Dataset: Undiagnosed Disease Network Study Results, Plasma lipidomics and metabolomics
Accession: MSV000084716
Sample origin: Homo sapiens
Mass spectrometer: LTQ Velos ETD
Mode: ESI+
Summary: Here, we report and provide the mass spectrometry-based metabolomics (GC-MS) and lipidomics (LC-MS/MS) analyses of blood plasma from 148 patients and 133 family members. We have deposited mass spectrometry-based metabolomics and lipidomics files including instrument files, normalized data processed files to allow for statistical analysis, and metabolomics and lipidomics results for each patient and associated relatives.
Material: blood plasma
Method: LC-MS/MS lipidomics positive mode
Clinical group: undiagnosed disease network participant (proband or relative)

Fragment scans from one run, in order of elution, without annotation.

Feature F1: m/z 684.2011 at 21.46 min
strong (>30%): 341.0180 359.0288 355.0704 221.0846 429.0889
medium (5-30%): 149.0450 225.0431 281.0515 400.9849 285.0100

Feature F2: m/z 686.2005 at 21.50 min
strong (>30%): 343.0153 341.0174 361.0261 221.0842 359.0286 357.0674 149.0447 342.0181 355.0699 225.0429

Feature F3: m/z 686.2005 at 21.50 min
strong (>30%): 431.0657 429.0808 430.0903
medium (5-30%): 357.0767 355.0703 343.0971 341.0221 356.0842 342.0246

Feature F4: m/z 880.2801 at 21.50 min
strong (>30%): 237.0793
medium (5-30%): 238.0798 239.0757
weak (<5%): 311.0978 163.0602

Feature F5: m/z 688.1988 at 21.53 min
strong (>30%): 343.0151 357.0674 361.0262 345.0131 342.0185 149.0448 221.0841 344.0159 363.0231 223.0806

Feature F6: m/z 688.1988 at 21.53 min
strong (>30%): 431.0024 432.9891 431.9846
medium (5-30%): 430.0335 356.9744 429.0362 343.0033 357.9769 359.0220 354.9879

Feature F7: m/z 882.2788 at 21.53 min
strong (>30%): 237.0794 239.0758 238.0799
medium (5-30%): 240.0765 313.0966
weak (<5%): 163.0606 241.0724 223.0641

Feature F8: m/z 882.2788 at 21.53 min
strong (>30%): 833.1586
medium (5-30%): 832.5061 237.0318 239.0220 238.0823

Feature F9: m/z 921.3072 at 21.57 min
strong (>30%): 835.5189 836.5378
medium (5-30%): 861.7213 903.6895 861.0328 490.4854 885.2609 904.5936 679.5211 862.6721

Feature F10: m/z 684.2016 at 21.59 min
strong (>30%): 341.0176 359.0285 355.0699 221.0844 429.0884
medium (5-30%): 149.0448 225.0428 281.0512 285.0097 400.9845

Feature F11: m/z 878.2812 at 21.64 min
strong (>30%): 829.1860
medium (5-30%): 237.0396 828.4688 607.1526
weak (<5%): 311.1657

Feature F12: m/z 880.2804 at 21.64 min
strong (>30%): 237.0794
medium (5-30%): 238.0800 239.0760 311.0974
weak (<5%): 223.0640 163.0602

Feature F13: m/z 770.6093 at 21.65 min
strong (>30%): 183.9810 629.4366
medium (5-30%): 502.2431 710.4313

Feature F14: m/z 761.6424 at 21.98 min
strong (>30%): 184.0376
medium (5-30%): 185.0098 743.6102 186.0027

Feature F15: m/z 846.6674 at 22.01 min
strong (>30%): 788.5837 787.5089
medium (5-30%): 661.6365

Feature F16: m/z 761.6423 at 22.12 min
strong (>30%): 184.0209 185.0309
medium (5-30%): 743.6385 186.0554

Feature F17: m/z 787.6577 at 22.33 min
strong (>30%): 184.0114
medium (5-30%): 185.0084 769.5515 185.9539

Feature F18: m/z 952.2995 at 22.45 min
strong (>30%): 903.1320
medium (5-30%): 902.5051 236.9738 681.0222
weak (<5%): 607.0194

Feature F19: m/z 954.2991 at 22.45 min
strong (>30%): 237.0794
medium (5-30%): 238.0800 239.0759 311.0980 223.0639
weak (<5%): 163.0604

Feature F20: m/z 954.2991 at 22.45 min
strong (>30%): 905.1571
medium (5-30%): 904.3091 237.0431 683.1371
weak (<5%): 238.0543

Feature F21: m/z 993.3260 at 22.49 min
strong (>30%): 975.6598 908.4362 853.7471 848.6959 955.6955 255.1451 976.7007 933.1241 564.5366 934.0527

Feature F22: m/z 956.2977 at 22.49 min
strong (>30%): 237.0793 239.0757 238.0797
medium (5-30%): 240.0763 223.0638
weak (<5%): 163.0605 311.0978

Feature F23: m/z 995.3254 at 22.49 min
strong (>30%): 977.0507 959.8192 935.2579 921.4406 713.4521 954.3645
medium (5-30%): 668.3329 810.5649 719.9342 729.7533

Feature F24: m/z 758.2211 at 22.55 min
strong (>30%): 281.0513 341.0179 299.0618 149.0449 415.0370 221.0845 359.0288 355.0702
medium (5-30%): 225.0430 147.0657

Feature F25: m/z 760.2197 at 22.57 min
strong (>30%): 281.0512 149.0449 299.0618 341.0177 221.0844 184.0733 417.0352 343.0155 283.0486 359.0286

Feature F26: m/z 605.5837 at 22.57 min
strong (>30%): 588.4332 570.5007 299.2090 346.2809
medium (5-30%): 569.7615

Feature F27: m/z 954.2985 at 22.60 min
strong (>30%): 905.2027
medium (5-30%): 904.3268 237.0583

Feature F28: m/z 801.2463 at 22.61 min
strong (>30%): 184.0149
medium (5-30%): 782.5466 185.0135

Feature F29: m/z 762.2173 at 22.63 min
strong (>30%): 184.0731 638.5847 149.0447 283.0483 281.0516 343.0154
medium (5-30%): 301.0591 417.0349 221.0842 282.0513

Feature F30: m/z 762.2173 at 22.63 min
strong (>30%): 638.5109 282.9872 507.0231 505.0546 431.0300 280.9922 282.0090
medium (5-30%): 506.0408 184.0047 432.0078
